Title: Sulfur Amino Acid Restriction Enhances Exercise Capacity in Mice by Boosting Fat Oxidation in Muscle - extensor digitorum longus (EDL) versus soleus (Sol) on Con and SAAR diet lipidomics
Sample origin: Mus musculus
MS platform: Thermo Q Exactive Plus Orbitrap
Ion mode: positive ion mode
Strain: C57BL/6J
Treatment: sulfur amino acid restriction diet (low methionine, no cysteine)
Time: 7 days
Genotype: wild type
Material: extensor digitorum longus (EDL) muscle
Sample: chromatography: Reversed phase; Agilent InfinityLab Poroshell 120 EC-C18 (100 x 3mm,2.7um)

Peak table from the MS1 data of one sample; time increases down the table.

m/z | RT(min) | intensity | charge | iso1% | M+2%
363.206 | 9.23 | 6.9e5 | - | - | -
403.284 | 9.23 | 5.2e5 | - | - | -
379.284 | 9.23 | 4.6e5 | - | - | -
389.268 | 9.23 | 4.0e5 | - | - | -
506.384 | 9.23 | 3.0e5 | - | - | -
769.546 | 9.23 | 3.0e5 | 2 | 87 | -
920.688 | 9.23 | 2.9e5 | - | - | -
337.156 | 9.23 | 2.7e5 | - | - | -
452.446 | 9.25 | 2.3e6 | 1 | 28 | -
375.323 | 9.25 | 2.2e6 | 1 | 18 | -
370.367 | 9.25 | 1.3e6 | 1 | 24 | -
300.289 | 9.25 | 1.0e6 | 1 | 18 | -
398.399 | 9.25 | 9.5e5 | 1 | 25 | -
426.430 | 9.25 | 8.2e5 | 1 | 32 | -
626.484 | 9.25 | 2.9e5 | - | - | -
584.395 | 9.25 | 2.8e5 | - | - | -
345.206 | 9.25 | 2.7e5 | - | - | -
295.263 | 9.28 | 8.4e5 | 1 | 23 | -
253.195 | 9.28 | 6.6e5 | - | - | -
697.645 | 9.28 | 6.6e5 | 1 | 43 | -
347.294 | 9.28 | 5.0e5 | 1 | 30 | -
321.182 | 9.28 | 3.9e5 | - | - | -
740.552 | 9.28 | 2.7e5 | - | - | -
304.263 | 9.28 | 2.7e5 | - | - | -
365.341 | 9.30 | 6.6e5 | 1 | 29 | -
425.398 | 9.30 | 3.8e5 | - | - | -
747.533 | 9.30 | 3.7e5 | 2 | 74 | -
876.661 | 9.30 | 3.4e5 | 1 | 39 | -
452.394 | 9.33 | 1.5e6 | - | - | -
405.333 | 9.33 | 1.4e6 | 1 | 26 | -
482.457 | 9.33 | 8.2e5 | 1 | 30 | -
852.538 | 9.33 | 7.9e5 | - | - | -
277.252 | 9.33 | 4.8e5 | - | - | -
347.330 | 9.33 | 3.7e5 | - | - | -
510.488 | 9.35 | 1.7e6 | 1 | 32 | -
440.409 | 9.35 | 1.6e6 | 1 | 30 | -
417.284 | 9.35 | 7.7e5 | 1 | 22 | -
516.390 | 9.35 | 5.1e5 | 1 | 25 | -
257.190 | 9.35 | 4.4e5 | - | - | -
696.525 | 9.35 | 4.0e5 | 1 | 45 | -
725.520 | 9.35 | 4.0e5 | 2 | 81 | -
490.374 | 9.35 | 4.0e5 | - | - | -
457.350 | 9.35 | 2.7e5 | - | - | -
496.472 | 9.37 | 2.2e6 | 1 | 32 | -
522.488 | 9.37 | 1.5e6 | 1 | 31 | -
253.252 | 9.37 | 1.1e6 | 1 | 17 | -
524.504 | 9.37 | 7.1e5 | 1 | 34 | -
816.719 | 9.37 | 5.3e5 | 1 | 50 | -
439.266 | 9.37 | 5.3e5 | 1 | 32 | -
277.213 | 9.37 | 5.2e5 | - | - | -
405.372 | 9.37 | 4.5e5 | - | - | -
832.635 | 9.37 | 3.9e5 | - | - | -
582.458 | 9.37 | 3.3e5 | - | - | -
930.570 | 9.37 | 2.8e5 | - | - | -
519.452 | 9.37 | 2.8e5 | - | - | -
720.468 | 9.40 | 1.9e6 | 1 | 40 | 10
465.275 | 9.40 | 1.0e6 | 1 | 28 | -
445.365 | 9.40 | 7.7e5 | 1 | 24 | -
518.369 | 9.40 | 6.4e5 | - | - | -
538.387 | 9.40 | 6.3e5 | 1 | 34 | -
552.499 | 9.40 | 5.8e5 | 1 | 37 | -
703.508 | 9.40 | 4.9e5 | 2 | 67 | -
435.383 | 9.40 | 3.9e5 | - | - | -
437.399 | 9.40 | 3.5e5 | - | - | -
538.364 | 9.40 | 3.1e5 | - | - | -
351.362 | 9.40 | 2.7e5 | - | - | -
283.205 | 9.44 | 2.4e6 | 1 | 21 | -
739.596 | 9.44 | 2.0e6 | 1 | 45 | 13
386.305 | 9.44 | 5.9e5 | 1 | 28 | -
725.424 | 9.44 | 4.4e5 | 1 | 41 | -
853.542 | 9.44 | 4.0e5 | - | - | -
493.425 | 9.44 | 3.5e5 | - | - | -
488.269 | 9.44 | 3.2e5 | - | - | -
523.324 | 9.44 | 3.0e5 | - | - | -
637.305 | 9.46 | 1.4e6 | 1 | 31 | -
654.332 | 9.46 | 1.4e6 | 1 | 32 | -
315.252 | 9.46 | 1.0e6 | 1 | 21 | -
307.203 | 9.46 | 8.4e5 | 1 | 24 | -
347.258 | 9.46 | 8.2e5 | 1 | 27 | -
595.376 | 9.46 | 6.8e5 | 1 | 43 | -
475.376 | 9.46 | 5.8e5 | - | - | -
652.499 | 9.46 | 5.4e5 | 1 | 30 | -
681.494 | 9.46 | 5.3e5 | 2 | 66 | -
331.164 | 9.46 | 4.7e5 | - | - | -
788.609 | 9.46 | 4.2e5 | 1 | 42 | -
325.156 | 9.46 | 3.9e5 | - | - | -
756.541 | 9.46 | 3.6e5 | - | - | -
453.395 | 9.46 | 3.3e5 | - | - | -
736.410 | 9.46 | 3.0e5 | - | - | -
495.441 | 9.46 | 2.7e5 | - | - | -
679.418 | 9.49 | 1.6e6 | 1 | 40 | -
892.531 | 9.49 | 1.4e6 | 1 | 52 | 15
408.368 | 9.49 | 1.0e6 | - | - | -
413.323 | 9.49 | 6.5e5 | - | - | -
828.502 | 9.49 | 4.9e5 | 1 | 60 | -
806.505 | 9.49 | 4.7e5 | 1 | 52 | -
345.180 | 9.49 | 4.7e5 | - | - | -
483.272 | 9.49 | 4.1e5 | - | - | -
337.234 | 9.49 | 3.6e5 | - | - | -
659.287 | 9.49 | 2.9e5 | - | - | -
267.210 | 9.51 | 2.2e6 | 1 | 19 | -
376.318 | 9.51 | 1.2e6 | 1 | 18 | -
846.549 | 9.51 | 1.1e6 | - | - | -
481.425 | 9.51 | 8.9e5 | - | - | -
354.336 | 9.51 | 8.7e5 | 1 | 22 | -
336.326 | 9.51 | 7.7e5 | 1 | 24 | -
580.530 | 9.51 | 7.6e5 | - | - | -
868.531 | 9.51 | 5.9e5 | 1 | 54 | -
391.341 | 9.51 | 5.3e5 | - | - | -
269.190 | 9.51 | 4.9e5 | - | - | -
645.389 | 9.51 | 4.7e5 | 1 | 44 | -
349.271 | 9.51 | 4.2e5 | - | - | -
295.206 | 9.51 | 3.3e5 | - | - | -
453.441 | 9.51 | 3.3e5 | - | - | -
533.418 | 9.51 | 3.1e5 | - | - | -
278.245 | 9.51 | 3.1e5 | - | - | -
514.447 | 9.51 | 2.7e5 | - | - | -
503.407 | 9.53 | 8.9e5 | 1 | 33 | -
326.305 | 9.53 | 7.5e5 | 1 | 24 | -
419.349 | 9.53 | 6.5e5 | 1 | 25 | -
659.481 | 9.53 | 5.9e5 | 2 | 44 | -
828.537 | 9.53 | 3.9e5 | 1 | 51 | -
423.214 | 9.53 | 3.7e5 | - | - | -
348.287 | 9.53 | 3.3e5 | - | - | -
554.463 | 9.53 | 2.7e5 | - | - | -
466.329 | 9.56 | 1.2e6 | 1 | 29 | -
367.357 | 9.56 | 5.7e5 | - | - | -
744.583 | 9.56 | 5.2e5 | 1 | 35 | -
299.237 | 9.56 | 3.2e5 | - | - | -
317.247 | 9.58 | 1.6e6 | 1 | 20 | -
498.452 | 9.58 | 1.1e6 | 1 | 32 | -
372.347 | 9.58 | 5.8e5 | - | - | -
700.442 | 9.58 | 5.1e5 | 1 | 51 | -
847.552 | 9.58 | 4.9e5 | - | - | -
446.347 | 9.58 | 4.0e5 | - | - | -
378.336 | 9.58 | 3.6e5 | - | - | -
482.429 | 9.58 | 2.9e5 | - | - | -
355.320 | 9.58 | 2.9e5 | - | - | -
335.294 | 9.60 | 5.7e5 | - | - | -
429.321 | 9.60 | 5.3e5 | 1 | 25 | -
888.523 | 9.60 | 4.9e5 | - | - | -
608.473 | 9.60 | 4.5e5 | - | - | -
637.468 | 9.60 | 4.2e5 | 2 | 74 | -
451.303 | 9.60 | 3.8e5 | - | - | -
365.105 | 9.60 | 3.2e5 | - | - | -
335.221 | 9.60 | 3.0e5 | - | - | -
581.533 | 9.60 | 3.0e5 | - | - | -
659.405 | 9.60 | 2.7e5 | - | - | -
291.268 | 9.63 | 1.6e6 | 1 | 23 | -
297.221 | 9.63 | 5.1e5 | - | - | -
540.462 | 9.63 | 4.7e5 | 1 | 39 | -
337.213 | 9.65 | 1.9e6 | 1 | 24 | -
458.384 | 9.65 | 1.2e6 | 1 | 25 | -
315.232 | 9.65 | 6.1e5 | - | - | -
369.336 | 9.65 | 6.1e5 | 1 | 24 | -
475.412 | 9.65 | 5.8e5 | - | - | -
615.455 | 9.65 | 4.7e5 | 2 | 62 | -
332.258 | 9.65 | 4.1e5 | - | - | -
309.315 | 9.65 | 2.7e5 | - | - | -
323.198 | 9.67 | 1.2e6 | 1 | 18 | -
369.297 | 9.67 | 9.5e5 | 1 | 16 | -
318.243 | 9.67 | 8.8e5 | 1 | 22 | -
435.419 | 9.67 | 7.5e5 | 1 | 35 | -
281.190 | 9.67 | 6.6e5 | - | - | -
673.420 | 9.67 | 5.1e5 | 1 | 43 | -
309.218 | 9.67 | 5.1e5 | - | - | -
700.557 | 9.67 | 5.0e5 | 1 | 44 | -
466.249 | 9.67 | 4.7e5 | - | - | -
364.342 | 9.67 | 4.4e5 | - | - | -
359.195 | 9.67 | 4.2e5 | - | - | -
510.437 | 9.67 | 3.5e5 | - | - | -
505.423 | 9.67 | 3.4e5 | - | - | -
449.398 | 9.67 | 2.8e5 | - | - | -
375.289 | 9.67 | 2.8e5 | - | - | -
353.266 | 9.70 | 1.5e6 | 1 | 20 | -
347.315 | 9.70 | 7.8e5 | 1 | 19 | -
270.279 | 9.70 | 6.3e5 | - | - | -
299.258 | 9.70 | 3.0e5 | - | - | -
552.535 | 9.70 | 2.7e5 | - | - | -
321.240 | 9.72 | 2.3e6 | 1 | 20 | 8
281.247 | 9.72 | 1.4e6 | 1 | 19 | -
331.284 | 9.72 | 7.8e5 | 1 | 21 | -
790.510 | 9.72 | 4.2e5 | 1 | 47 | -
687.603 | 9.72 | 3.4e5 | 1 | 56 | -
251.047 | 9.74 | 6.7e5 | - | - | -
593.442 | 9.74 | 4.5e5 | 2 | 72 | -
564.447 | 9.74 | 3.5e5 | - | - | -
405.217 | 9.74 | 2.7e5 | - | - | -
468.441 | 9.77 | 7.6e5 | 1 | 31 | -
451.414 | 9.77 | 6.6e5 | 1 | 29 | -
790.559 | 9.77 | 5.4e5 | 1 | 50 | -
295.299 | 9.77 | 4.9e5 | - | - | -
391.203 | 9.77 | 4.3e5 | - | - | -
812.507 | 9.77 | 3.2e5 | 1 | 52 | -
679.635 | 9.77 | 3.1e5 | 1 | 44 | -
387.289 | 9.77 | 3.0e5 | - | - | -
291.195 | 9.79 | 8.8e5 | 1 | 21 | -
555.242 | 9.79 | 5.9e5 | 1 | 31 | -
656.531 | 9.79 | 5.1e5 | 1 | 37 | -
571.429 | 9.79 | 3.4e5 | 2 | 71 | -
